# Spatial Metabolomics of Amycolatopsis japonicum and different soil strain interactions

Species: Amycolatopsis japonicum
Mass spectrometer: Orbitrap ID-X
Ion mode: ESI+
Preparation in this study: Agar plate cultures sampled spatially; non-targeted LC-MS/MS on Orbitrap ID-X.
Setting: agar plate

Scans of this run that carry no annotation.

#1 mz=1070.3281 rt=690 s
[149.0445,130]
[223.0633,90]
[225.0427,98]
[268.9782,124]
[281.0511,192]
[285.0097,397]
[299.0618,362]
[341.0177,183]
[355.0693,1000]
[359.0278,487]
[371.1004,274]
[415.0366,49]
[429.0883,287]
[445.1196,95]

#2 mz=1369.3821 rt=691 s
[149.0442,249]
[225.0427,193]
[268.9781,178]
[281.0511,260]
[285.0099,578]
[299.0620,501]
[341.0180,218]
[355.0698,1000]
[356.0706,386]
[357.0678,238]
[359.0284,582]
[360.0285,188]
[371.1009,229]
[429.0894,296]

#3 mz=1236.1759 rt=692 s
[149.0447,716]
[221.0845,357]
[239.0956,261]
[418.9953,271]
[460.9521,551]
[534.9711,680]
[594.9388,303]
[668.9556,267]
[802.9436,266]
[848.8550,1000]
[862.9062,257]
[936.9266,630]
[1024.9974,716]
[1113.0690,291]

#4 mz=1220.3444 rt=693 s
[149.0444,171]
[221.0843,77]
[223.0634,75]
[225.0428,115]
[268.9780,140]
[281.0509,209]
[285.0095,425]
[299.0617,396]
[341.0172,204]
[355.0689,1000]
[359.0274,537]
[371.1002,243]
[429.0878,340]
[445.1190,80]

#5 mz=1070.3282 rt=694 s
[149.0443,187]
[268.9781,168]
[281.0512,221]
[285.0097,463]
[299.0618,420]
[341.0178,180]
[355.0695,1000]
[356.0700,420]
[357.0674,436]
[359.0280,507]
[360.0284,213]
[361.0258,194]
[371.1006,265]
[429.0888,263]

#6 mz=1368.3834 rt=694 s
[149.0444,179]
[221.0842,87]
[223.0637,73]
[225.0429,141]
[239.0947,69]
[268.9781,156]
[281.0515,227]
[285.0098,466]
[299.0619,488]
[341.0174,209]
[355.0693,1000]
[359.0279,572]
[371.1007,230]
[429.0883,350]

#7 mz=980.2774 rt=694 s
[149.0445,506]
[221.0843,540]
[225.0428,376]
[239.0946,392]
[281.0511,492]
[285.0096,251]
[299.0616,1000]
[341.0172,272]
[344.9754,200]
[355.0690,731]
[359.0275,766]
[415.0359,268]
[429.0879,545]
[503.1064,240]

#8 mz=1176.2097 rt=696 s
[149.0448,995]
[167.0555,330]
[221.0845,574]
[239.0953,450]
[418.9963,504]
[460.9525,529]
[534.9711,685]
[594.9384,309]
[668.9563,584]
[742.9745,399]
[788.8912,1000]
[802.9427,413]
[876.9601,686]
[965.0287,508]

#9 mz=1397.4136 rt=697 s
[487.8326,59]
[616.6088,56]
[1228.2985,184]
[1229.2986,1000]

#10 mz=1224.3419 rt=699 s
[149.0439,358]
[281.0508,257]
[285.0093,556]
[286.0096,268]
[287.0072,304]
[299.0615,508]
[301.0593,275]
[355.0689,1000]
[356.0695,635]
[357.0669,783]
[359.0272,527]
[360.0279,338]
[361.0253,443]
[431.0868,292]

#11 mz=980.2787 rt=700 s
[149.0448,580]
[221.0845,553]
[225.0431,392]
[239.0950,446]
[281.0515,497]
[299.0620,1000]
[300.0628,407]
[341.0180,250]
[355.0696,688]
[356.0703,385]
[359.0281,671]
[360.0285,358]
[429.0885,444]
[430.0896,381]

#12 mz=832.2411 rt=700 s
[149.0441,223]
[221.0839,267]
[225.0425,108]
[239.0944,233]
[281.0511,226]
[285.0095,188]
[299.0616,415]
[344.9760,90]
[355.0691,1000]
[359.0277,187]
[415.0373,134]
[418.9946,73]
[429.0883,96]
[503.1067,71]

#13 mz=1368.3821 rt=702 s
[149.0446,178]
[221.0845,95]
[225.0429,127]
[268.9782,154]
[281.0513,228]
[285.0098,522]
[299.0619,475]
[341.0177,213]
[355.0693,1000]
[359.0279,588]
[371.1006,242]
[415.0360,82]
[429.0882,333]
[445.1194,79]

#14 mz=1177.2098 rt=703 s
[149.0448,1000]
[167.0556,362]
[221.0845,434]
[239.0956,331]
[299.0625,251]
[418.9959,291]
[460.9520,280]
[536.9700,248]
[670.9541,273]
[789.8911,296]
[790.8878,647]
[804.9413,310]
[878.9597,468]
[967.0294,336]

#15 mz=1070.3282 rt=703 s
[149.0443,148]
[223.0632,86]
[225.0426,110]
[268.9778,136]
[281.0508,182]
[285.0093,410]
[299.0614,356]
[341.0170,187]
[355.0688,1000]
[359.0274,520]
[371.1001,289]
[415.0355,50]
[429.0876,303]
[445.1190,91]

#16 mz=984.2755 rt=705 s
[149.0448,857]
[221.0848,691]
[225.0432,463]
[239.0951,488]
[281.0524,476]
[299.0624,1000]
[300.0630,634]
[301.0602,743]
[355.0697,491]
[356.0709,487]
[357.0681,661]
[359.0283,438]
[361.0267,649]
[431.0882,488]

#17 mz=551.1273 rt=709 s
[89.0595,50]
[90.9764,333]
[141.1271,37]
[157.1226,71]
[158.9641,72]
[223.8637,43]
[315.2274,1000]
[315.2649,82]
[381.1496,41]
[383.2156,76]
[415.1522,136]

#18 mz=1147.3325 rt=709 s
[149.0450,316]
[281.0518,227]
[285.0092,349]
[299.0623,477]
[301.0598,206]
[341.0185,215]
[355.0702,1000]
[356.0710,487]
[357.0676,465]
[359.0289,450]
[360.0290,203]
[361.0275,167]
[371.1032,191]
[429.0886,230]

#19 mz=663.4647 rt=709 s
[89.0598,15]
[125.0329,6]
[133.0867,11]
[161.1494,6]
[327.0801,7]
[383.1429,48]
[439.2070,146]
[495.2701,294]
[551.3329,133]
[551.4171,10]
[607.3966,67]
[663.4702,1000]

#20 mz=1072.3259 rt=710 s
[149.0443,265]
[281.0509,229]
[285.0096,603]
[286.0101,271]
[299.0618,500]
[300.0623,272]
[355.0693,1000]
[356.0700,737]
[357.0674,563]
[359.0280,589]
[360.0285,376]
[361.0254,267]
[371.1006,271]
[430.0891,241]

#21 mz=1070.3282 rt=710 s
[149.0448,136]
[167.0555,60]
[223.0635,87]
[225.0433,103]
[268.9784,123]
[281.0516,184]
[285.0099,416]
[299.0622,399]
[341.0178,184]
[355.0697,1000]
[359.0281,466]
[371.1008,265]
[429.0886,279]
[445.1199,90]

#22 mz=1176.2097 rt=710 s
[149.0446,1000]
[167.0553,333]
[221.0844,605]
[239.0948,539]
[418.9965,438]
[460.9521,457]
[534.9694,421]
[535.9705,330]
[669.9564,413]
[788.8894,603]
[789.8905,869]
[803.9400,376]
[877.9586,622]
[966.0296,554]

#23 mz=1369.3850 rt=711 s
[149.0444,250]
[225.0427,143]
[268.9780,188]
[281.0512,226]
[285.0099,511]
[299.0618,453]
[341.0178,206]
[355.0694,1000]
[356.0701,372]
[357.0675,243]
[359.0277,565]
[360.0281,191]
[371.1005,203]
[429.0885,282]

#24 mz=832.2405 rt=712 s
[149.0440,192]
[167.0545,76]
[221.0839,261]
[225.0423,130]
[239.0942,215]
[281.0509,211]
[285.0094,212]
[299.0615,447]
[341.0170,76]
[344.9756,88]
[355.0691,1000]
[359.0279,195]
[415.0364,143]
[429.0888,129]

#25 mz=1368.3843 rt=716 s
[149.0445,177]
[221.0842,85]
[225.0428,134]
[239.0945,71]
[268.9780,155]
[281.0512,219]
[285.0098,435]
[299.0617,445]
[341.0174,201]
[355.0691,1000]
[359.0277,537]
[371.1003,222]
[429.0880,345]
[445.1193,74]

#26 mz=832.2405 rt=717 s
[149.0448,242]
[221.0845,307]
[225.0432,122]
[239.0950,237]
[268.9786,79]
[281.0516,225]
[285.0100,230]
[299.0620,482]
[341.0177,80]
[344.9762,102]
[355.0696,1000]
[359.0281,200]
[415.0367,147]
[429.0886,102]

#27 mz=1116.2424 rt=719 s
[149.0446,1000]
[167.0552,323]
[221.0846,634]
[225.0432,315]
[239.0953,571]
[460.9516,365]
[534.9709,445]
[594.9374,533]
[608.9906,312]
[654.9054,362]
[728.9221,803]
[742.9766,494]
[816.9921,565]
[905.0625,340]

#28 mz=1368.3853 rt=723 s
[149.0443,182]
[221.0842,91]
[225.0426,130]
[268.9780,143]
[281.0510,223]
[285.0095,426]
[299.0615,419]
[341.0171,194]
[355.0689,1000]
[359.0275,539]
[371.1002,223]
[415.0363,78]
[429.0878,347]
[445.1194,81]

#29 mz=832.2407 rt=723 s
[149.0446,210]
[167.0551,91]
[221.0843,319]
[225.0427,114]
[239.0945,249]
[281.0510,236]
[285.0096,220]
[299.0616,493]
[341.0170,83]
[344.9752,112]
[355.0689,1000]
[359.0273,183]
[415.0360,148]
[429.0873,100]

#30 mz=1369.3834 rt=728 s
[149.0444,245]
[225.0426,169]
[268.9781,171]
[281.0511,258]
[285.0097,555]
[299.0616,485]
[341.0178,205]
[355.0692,1000]
[356.0700,389]
[357.0671,229]
[359.0278,576]
[360.0281,206]
[371.1004,213]
[429.0881,309]

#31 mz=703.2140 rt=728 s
[87.0450,101]
[89.0607,1000]
[90.0642,93]
[133.0877,627]
[134.0912,105]
[177.1149,121]
[223.0674,90]
[285.0148,81]
[355.0753,150]
[356.0761,180]
[359.0335,74]
[360.0351,76]
[503.3147,128]
[504.3174,162]

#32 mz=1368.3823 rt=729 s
[149.0448,168]
[221.0846,92]
[225.0431,125]
[268.9784,136]
[281.0515,203]
[285.0100,420]
[299.0621,402]
[341.0179,214]
[355.0697,1000]
[359.0282,542]
[371.1008,239]
[415.0366,73]
[429.0885,317]
[445.1199,67]

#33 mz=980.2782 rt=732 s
[149.0447,489]
[221.0845,542]
[225.0431,344]
[239.0950,408]
[281.0515,496]
[285.0100,234]
[299.0620,1000]
[341.0179,264]
[344.9762,196]
[355.0697,775]
[359.0282,701]
[415.0368,262]
[429.0886,573]
[503.1074,233]

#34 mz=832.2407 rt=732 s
[149.0447,216]
[167.0555,92]
[221.0845,283]
[225.0431,118]
[239.0951,231]
[281.0514,241]
[285.0099,228]
[299.0620,508]
[344.9762,107]
[355.0696,1000]
[359.0283,192]
[415.0369,138]
[418.9948,78]
[429.0886,130]

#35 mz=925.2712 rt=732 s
[223.0633,188]
[281.0511,194]
[285.0097,526]
[286.0102,211]
[299.0618,397]
[341.0172,182]
[355.0693,1000]
[356.0699,693]
[359.0280,568]
[360.0281,340]
[371.1006,258]
[372.1014,215]
[429.0878,256]
[430.0888,233]

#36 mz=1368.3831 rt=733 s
[149.0447,202]
[221.0845,86]
[223.0639,71]
[225.0431,137]
[268.9784,151]
[281.0515,217]
[285.0100,487]
[299.0621,432]
[341.0177,206]
[355.0696,1000]
[359.0281,600]
[371.1006,193]
[415.0363,74]
[429.0885,341]

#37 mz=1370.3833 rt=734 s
[149.0445,245]
[225.0426,170]
[268.9780,183]
[281.0511,219]
[285.0096,501]
[299.0615,459]
[341.0173,221]
[355.0688,1000]
[356.0694,374]
[357.0666,242]
[359.0273,535]
[360.0276,200]
[371.1001,198]
[429.0876,299]

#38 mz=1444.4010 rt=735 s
[149.0444,276]
[225.0427,166]
[281.0516,229]
[285.0099,538]
[299.0618,504]
[341.0173,202]
[355.0691,1000]
[356.0699,394]
[357.0674,231]
[359.0279,563]
[360.0280,183]
[371.1003,199]
[429.0883,325]
[1376.3298,183]

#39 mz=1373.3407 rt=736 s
[285.0098,72]
[286.0103,37]
[299.0618,104]
[300.0625,47]
[301.0598,56]
[355.0693,141]
[356.0703,99]
[357.0677,103]
[358.0675,42]
[359.0278,89]
[360.0283,66]
[361.0262,77]
[431.0872,39]
[1373.3374,1000]

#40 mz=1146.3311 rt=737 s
[149.0444,302]
[281.0513,200]
[285.0100,509]
[286.0100,168]
[299.0620,414]
[341.0183,167]
[355.0695,1000]
[356.0706,405]
[357.0674,362]
[359.0279,527]
[360.0283,193]
[361.0263,201]
[371.1010,204]
[429.0884,211]

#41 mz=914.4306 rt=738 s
[119.0852,612]
[120.0885,151]
[223.0531,68]
[226.9868,75]
[263.0820,64]
[341.1295,58]
[395.2345,83]
[396.2419,72]
[556.1775,54]
[633.2167,65]
[634.2234,116]
[673.2479,70]
[752.2965,109]
[870.3755,1000]

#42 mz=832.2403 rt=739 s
[149.0447,213]
[167.0553,85]
[221.0845,297]
[225.0432,117]
[239.0950,247]
[268.9780,79]
[281.0515,233]
[285.0099,217]
[299.0620,484]
[344.9758,106]
[355.0695,1000]
[359.0280,208]
[415.0363,146]
[429.0884,116]

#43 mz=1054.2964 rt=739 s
[149.0448,563]
[221.0846,662]
[225.0431,394]
[239.0954,474]
[281.0517,390]
[285.0099,257]
[299.0624,872]
[300.0633,297]
[355.0701,1000]
[356.0714,490]
[359.0287,456]
[360.0283,219]
[415.0377,177]
[429.0901,272]

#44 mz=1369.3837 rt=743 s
[149.0441,331]
[281.0508,265]
[285.0094,613]
[286.0095,252]
[287.0070,272]
[299.0614,505]
[355.0689,1000]
[356.0694,599]
[357.0672,614]
[359.0273,535]
[360.0278,395]
[361.0257,369]
[429.0882,269]
[431.0860,266]

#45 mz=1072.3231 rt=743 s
[149.0444,175]
[268.9781,128]
[281.0511,206]
[285.0096,417]
[299.0617,400]
[341.0178,186]
[355.0693,1000]
[356.0699,211]
[357.0673,191]
[359.0280,503]
[360.0282,110]
[361.0263,126]
[371.1008,292]
[429.0883,279]

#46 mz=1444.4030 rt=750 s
[149.0443,295]
[225.0430,169]
[268.9781,178]
[281.0513,232]
[285.0097,533]
[299.0617,517]
[341.0179,176]
[355.0694,1000]
[356.0704,393]
[357.0668,221]
[359.0278,543]
[360.0279,220]
[371.1005,205]
[429.0888,315]

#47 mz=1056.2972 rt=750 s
[149.0448,679]
[167.0555,199]
[221.0847,728]
[225.0435,352]
[239.0954,456]
[281.0515,415]
[285.0103,365]
[299.0623,843]
[300.0625,267]
[355.0701,1000]
[356.0708,434]
[357.0683,377]
[359.0287,497]
[429.0895,257]

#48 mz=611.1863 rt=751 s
[91.0569,183]
[149.0443,202]
[221.0841,256]
[222.0848,187]
[239.0946,186]
[240.0955,124]
[268.9783,120]
[282.0520,120]
[285.0097,270]
[286.0102,200]
[299.0616,199]
[300.0621,167]
[355.0693,697]
[356.0701,1000]

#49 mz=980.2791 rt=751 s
[149.0446,483]
[221.0843,547]
[225.0428,382]
[239.0947,402]
[281.0510,508]
[285.0096,245]
[299.0616,1000]
[341.0173,278]
[344.9754,193]
[355.0689,750]
[359.0275,694]
[415.0358,292]
[429.0878,588]
[503.1061,225]

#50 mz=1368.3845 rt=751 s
[149.0446,190]
[221.0844,85]
[225.0429,136]
[268.9781,151]
[281.0514,229]
[285.0098,472]
[299.0620,441]
[341.0175,226]
[355.0693,1000]
[359.0278,572]
[371.1005,202]
[415.0359,75]
[429.0880,340]
[445.1195,73]

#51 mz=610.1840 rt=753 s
[91.0572,120]
[149.0448,160]
[167.0555,55]
[221.0846,262]
[239.0951,192]
[268.9785,105]
[281.0515,128]
[285.0100,291]
[299.0621,234]
[344.9763,49]
[355.0698,1000]
[400.9850,46]
[415.0370,64]
[418.9955,71]

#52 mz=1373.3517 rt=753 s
[149.0443,55]
[285.0098,83]
[287.0080,48]
[299.0621,75]
[300.0631,45]
[355.0696,145]
[356.0700,101]
[357.0678,135]
[358.0684,54]
[359.0277,79]
[360.0285,62]
[361.0261,73]
[431.0875,53]
[1373.3376,1000]

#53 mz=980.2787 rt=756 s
[149.0448,569]
[221.0846,576]
[225.0431,399]
[239.0950,427]
[281.0515,526]
[299.0620,1000]
[300.0628,432]
[341.0179,260]
[355.0695,676]
[356.0703,366]
[359.0281,635]
[360.0283,364]
[429.0886,447]
[430.0894,348]

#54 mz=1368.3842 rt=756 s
[149.0449,169]
[221.0846,89]
[225.0431,147]
[239.0955,76]
[268.9784,155]
[281.0516,203]
[285.0101,430]
[299.0621,425]
[341.0180,193]
[355.0696,1000]
[359.0281,572]
[371.1007,217]
[429.0884,335]
[445.1196,85]

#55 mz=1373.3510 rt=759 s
[285.0123,77]
[287.0101,45]
[299.0646,123]
[300.0647,67]
[301.0627,60]
[355.0725,141]
[356.0731,122]
[357.0707,131]
[358.0711,57]
[359.0309,103]
[360.0317,75]
[361.0292,94]
[431.0907,45]
[1373.3456,1000]

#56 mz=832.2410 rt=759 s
[149.0446,208]
[167.0551,79]
[221.0843,296]
[225.0429,122]
[239.0946,222]
[281.0513,232]
[285.0096,212]
[299.0616,473]
[341.0171,81]
[344.9760,103]
[355.0688,1000]
[359.0275,186]
[415.0354,131]
[429.0882,116]

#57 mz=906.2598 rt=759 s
[149.0448,334]
[167.0557,137]
[221.0847,480]
[225.0432,305]
[239.0952,363]
[281.0518,275]
[285.0102,256]
[295.1047,111]
[299.0623,578]
[341.0189,245]
[355.0702,1000]
[359.0288,685]
[418.9954,112]
[429.0895,795]

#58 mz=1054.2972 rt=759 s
[149.0444,458]
[221.0842,588]
[225.0429,328]
[239.0946,485]
[281.0511,395]
[285.0099,253]
[299.0617,686]
[300.0619,265]
[355.0694,1000]
[356.0696,539]
[359.0280,449]
[360.0286,196]
[415.0366,201]
[429.0884,252]

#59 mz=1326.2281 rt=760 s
[149.0447,1000]
[221.0845,541]
[239.0950,436]
[299.0625,295]
[418.9952,342]
[460.9525,603]
[534.9713,775]
[594.9372,315]
[668.9565,420]
[788.8890,362]
[848.8561,765]
[922.8751,858]
[936.9269,355]
[1010.9462,301]

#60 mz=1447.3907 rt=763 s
[149.0444,430]
[281.0508,302]
[285.0095,617]
[287.0078,376]
[299.0617,576]
[300.0618,311]
[301.0595,280]
[355.0697,1000]
[356.0709,659]
[357.0675,810]
[358.0692,326]
[359.0281,594]
[360.0285,398]
[361.0255,413]

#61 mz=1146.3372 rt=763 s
[149.0448,399]
[221.0848,204]
[239.0951,211]
[281.0525,254]
[285.0107,479]
[299.0627,521]
[341.0188,237]
[355.0701,1000]
[356.0706,496]
[357.0685,478]
[359.0289,606]
[361.0273,223]
[371.1016,311]
[429.0903,302]

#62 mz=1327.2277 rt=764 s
[149.0446,1000]
[167.0552,345]
[221.0845,541]
[239.0951,385]
[460.9518,518]
[534.9703,551]
[535.9697,377]
[848.8587,351]
[849.8561,610]
[923.8751,809]
[937.9289,309]
[1011.9445,400]
[1025.9910,377]
[1114.0704,394]

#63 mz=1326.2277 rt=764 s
[149.0448,926]
[221.0846,554]
[239.0954,373]
[418.9956,345]
[460.9524,541]
[534.9706,903]
[594.9388,344]
[668.9576,395]
[848.8568,661]
[922.8729,1000]
[936.9246,324]
[1010.9442,478]
[1024.9945,390]
[1113.0667,481]

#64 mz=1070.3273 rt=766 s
[281.0513,223]
[285.0099,488]
[286.0099,228]
[299.0621,534]
[300.0628,246]
[341.0174,213]
[355.0695,1000]
[356.0702,727]
[357.0676,394]
[359.0281,518]
[360.0283,309]
[371.1001,260]
[429.0887,225]
[430.0895,240]

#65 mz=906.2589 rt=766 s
[149.0446,375]
[167.0555,123]
[221.0843,475]
[225.0426,316]
[239.0947,358]
[281.0512,263]
[285.0097,310]
[299.0617,563]
[341.0171,315]
[344.9762,127]
[355.0690,1000]
[359.0276,777]
[415.0364,139]
[429.0878,813]

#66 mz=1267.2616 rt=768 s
[149.0448,1000]
[167.0556,277]
[221.0847,877]
[225.0431,367]
[239.0953,583]
[299.0630,299]
[418.9966,317]
[460.9530,397]
[534.9705,353]
[790.8900,462]
[864.9031,279]
[878.9633,308]
[952.9725,259]
[967.0336,345]

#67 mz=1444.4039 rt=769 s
[149.0444,308]
[268.9779,204]
[281.0506,216]
[285.0097,562]
[286.0101,197]
[299.0618,542]
[300.0630,213]
[355.0691,1000]
[356.0701,586]
[357.0666,366]
[359.0280,582]
[360.0277,311]
[361.0259,207]
[429.0877,284]

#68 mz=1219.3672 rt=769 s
[149.0443,222]
[268.9778,161]
[281.0511,210]
[285.0097,506]
[286.0107,153]
[299.0616,483]
[341.0169,194]
[355.0690,1000]
[356.0699,488]
[359.0274,620]
[360.0286,222]
[371.1002,273]
[429.0884,345]
[430.0878,157]

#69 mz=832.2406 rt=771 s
[149.0448,332]
[221.0846,362]
[222.0853,134]
[225.0432,173]
[239.0952,279]
[281.0518,242]
[282.0525,139]
[285.0100,261]
[299.0622,528]
[300.0628,275]
[355.0699,1000]
[356.0706,720]
[359.0284,197]
[416.0375,133]

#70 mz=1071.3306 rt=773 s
[149.0440,210]
[225.0424,145]
[268.9782,140]
[281.0509,220]
[285.0097,473]
[299.0618,438]
[341.0172,182]
[355.0695,1000]
[356.0701,311]
[357.0676,266]
[359.0281,543]
[360.0284,140]
[371.1007,276]
[429.0893,291]

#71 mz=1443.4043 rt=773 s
[149.0444,295]
[225.0429,177]
[281.0513,240]
[285.0096,549]
[299.0618,478]
[300.0619,167]
[341.0177,215]
[355.0692,1000]
[356.0701,412]
[357.0677,197]
[359.0280,614]
[360.0283,190]
[371.1008,229]
[429.0885,334]

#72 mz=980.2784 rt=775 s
[149.0448,615]
[221.0845,594]
[225.0431,399]
[239.0951,457]
[281.0515,463]
[299.0620,1000]
[300.0629,334]
[301.0599,295]
[355.0695,640]
[357.0675,295]
[359.0281,603]
[361.0260,286]
[429.0884,393]
[431.0869,307]

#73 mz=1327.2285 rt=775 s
[149.0447,1000]
[167.0556,293]
[221.0847,631]
[239.0955,489]
[460.9526,389]
[534.9716,523]
[850.8552,573]
[922.8781,275]
[924.8749,823]
[938.9291,392]
[1012.9460,360]
[1026.9962,277]
[1101.0186,289]
[1115.0685,449]

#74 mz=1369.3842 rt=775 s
[149.0444,314]
[281.0513,261]
[285.0100,616]
[286.0106,227]
[299.0619,542]
[341.0182,220]
[355.0698,1000]
[356.0703,562]
[357.0676,366]
[359.0283,605]
[360.0285,304]
[361.0260,231]
[429.0888,284]
[430.0896,225]

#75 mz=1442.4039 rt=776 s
[149.0447,186]
[221.0843,92]
[225.0428,140]
[239.0942,68]
[268.9782,161]
[281.0511,232]
[285.0098,456]
[299.0618,448]
[341.0174,182]
[355.0694,1000]
[359.0278,564]
[371.1006,225]
[415.0369,86]
[429.0881,370]

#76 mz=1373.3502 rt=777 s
[149.0458,63]
[285.0122,95]
[287.0102,57]
[299.0647,82]
[301.0630,53]
[355.0724,173]
[356.0735,112]
[357.0706,143]
[358.0707,61]
[359.0303,72]
[360.0317,59]
[361.0297,69]
[429.0924,52]
[1373.3450,1000]

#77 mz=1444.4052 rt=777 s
[149.0443,265]
[225.0427,176]
[281.0513,249]
[285.0096,479]
[299.0617,474]
[341.0184,208]
[355.0693,1000]
[356.0698,508]
[357.0672,354]
[359.0279,524]
[360.0281,224]
[361.0251,208]
[371.1002,230]
[429.0887,277]

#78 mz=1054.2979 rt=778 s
[149.0443,478]
[221.0841,626]
[225.0427,398]
[239.0943,472]
[281.0507,432]
[285.0096,291]
[299.0618,716]
[300.0623,219]
[301.0596,209]
[355.0692,1000]
[356.0697,404]
[357.0674,395]
[359.0282,353]
[429.0880,248]

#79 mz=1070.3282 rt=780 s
[149.0447,124]
[223.0638,85]
[225.0431,99]
[268.9785,105]
[281.0513,196]
[285.0099,402]
[299.0619,372]
[341.0178,183]
[355.0695,1000]
[359.0281,511]
[371.1006,290]
[415.0364,60]
[429.0883,347]
[445.1191,80]

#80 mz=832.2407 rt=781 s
[149.0447,220]
[167.0553,74]
[221.0844,273]
[225.0429,125]
[239.0948,219]
[281.0512,226]
[285.0097,218]
[299.0618,465]
[341.0175,75]
[344.9757,102]
[355.0691,1000]
[359.0277,206]
[415.0361,141]
[429.0878,110]

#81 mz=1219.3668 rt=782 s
[149.0443,186]
[268.9778,180]
[281.0510,193]
[285.0099,530]
[286.0096,157]
[299.0618,435]
[341.0172,208]
[355.0694,1000]
[356.0700,385]
[359.0278,571]
[360.0283,184]
[371.1007,233]
[429.0883,297]
[430.0891,161]

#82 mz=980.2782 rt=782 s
[149.0446,591]
[221.0843,608]
[225.0428,382]
[239.0946,436]
[281.0511,500]
[299.0617,1000]
[300.0621,392]
[341.0172,259]
[355.0688,686]
[356.0697,385]
[359.0274,651]
[360.0278,352]
[429.0876,437]
[430.0884,372]

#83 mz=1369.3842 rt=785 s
[149.0444,251]
[225.0428,182]
[268.9781,209]
[281.0514,267]
[285.0098,524]
[299.0619,478]
[341.0176,217]
[355.0696,1000]
[356.0702,390]
[357.0675,252]
[359.0281,557]
[360.0283,196]
[371.1008,216]
[429.0886,283]

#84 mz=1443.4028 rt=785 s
[149.0443,252]
[225.0427,162]
[268.9781,162]
[281.0508,241]
[285.0097,488]
[299.0618,526]
[341.0178,192]
[355.0695,1000]
[356.0700,333]
[357.0675,214]
[359.0280,565]
[360.0281,240]
[371.1008,193]
[429.0890,334]

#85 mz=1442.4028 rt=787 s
[149.0448,194]
[221.0848,109]
[225.0430,137]
[268.9781,152]
[281.0515,221]
[285.0098,455]
[299.0622,424]
[324.9865,73]
[341.0176,208]
[355.0695,1000]
[359.0281,615]
[371.1003,216]
[429.0882,354]
[445.1207,78]

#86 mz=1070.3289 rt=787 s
[149.0446,138]
[223.0634,87]
[225.0428,96]
[268.9783,118]
[281.0510,218]
[285.0096,445]
[299.0616,357]
[341.0172,187]
[355.0688,1000]
[359.0273,499]
[371.1000,278]
[415.0359,55]
[429.0876,296]
[445.1194,90]

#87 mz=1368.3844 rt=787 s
[149.0444,195]
[221.0840,93]
[225.0428,144]
[239.0945,71]
[268.9779,169]
[281.0510,192]
[285.0094,461]
[299.0616,448]
[341.0170,205]
[355.0687,1000]
[359.0273,550]
[371.0999,196]
[429.0875,326]
[445.1194,81]

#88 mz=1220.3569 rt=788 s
[149.0443,244]
[281.0512,243]
[285.0097,552]
[286.0099,204]
[299.0616,495]
[300.0618,239]
[341.0175,223]
[355.0692,1000]
[356.0700,581]
[359.0279,576]
[360.0283,256]
[371.1004,284]
[429.0882,329]
[430.0892,232]

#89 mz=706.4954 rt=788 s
[89.0607,28]
[133.0876,18]
[327.0817,16]
[383.1467,101]
[439.2107,398]
[495.1460,24]
[495.1901,31]
[495.2738,1000]
[551.1865,16]
[551.3376,561]
[607.4010,427]
[663.4648,313]

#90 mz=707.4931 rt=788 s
[327.0800,11]
[383.1483,41]
[384.1501,33]
[439.2107,125]
[440.2140,165]
[495.2741,306]
[496.2777,509]
[551.3372,121]
[552.3413,306]
[607.4016,69]
[608.4050,283]
[663.4595,19]
[664.4672,232]
[707.5031,1000]

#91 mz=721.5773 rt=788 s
[89.0604,25]
[347.2967,49]
[397.2180,30]
[397.2812,1000]
[415.4298,17]
